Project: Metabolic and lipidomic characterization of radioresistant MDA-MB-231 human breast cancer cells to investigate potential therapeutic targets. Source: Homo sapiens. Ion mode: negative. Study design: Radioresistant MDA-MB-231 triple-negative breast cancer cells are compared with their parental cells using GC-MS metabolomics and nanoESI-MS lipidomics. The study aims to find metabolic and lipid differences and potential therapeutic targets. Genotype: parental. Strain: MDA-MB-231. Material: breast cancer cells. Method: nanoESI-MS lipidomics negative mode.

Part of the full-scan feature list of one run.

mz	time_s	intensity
777.6	82	2.6e3
775.5	82	2.6e3
889.8	82	2.5e3
592.8	82	2.4e3
552.1	83	4.1e3
818.6	83	3.9e3
550.2	83	3.9e3
640.0	83	3.5e3
862.6	83	2.9e3
719.5	83	2.7e3
626.2	83	2.7e3
816.5	83	2.6e3
776.4	83	2.6e3
641.0	83	2.6e3
633.0	83	2.6e3
746.6	83	2.5e3
619.0	83	2.3e3
1041.3	83	2.2e3
536.5	83	5.3e3
758.3	83	4.2e3
836.5	83	4.1e3
615.3	83	3.5e3
719.6	83	3.4e3
758.9	83	3.1e3
722.6	83	2.5e3
835.5	83	5.6e3
818.4	83	5.6e3
863.6	83	5.5e3
888.6	83	3.6e3
808.7	83	3.5e3
557.1	83	3.4e3
1068.3	83	2.9e3
579.4	83	2.8e3
598.2	83	2.7e3
759.4	83	5.1e3
565.7	83	4.4e3
774.6	83	4.3e3
718.5	83	4.0e3
807.1	83	3.9e3
578.7	83	3.8e3
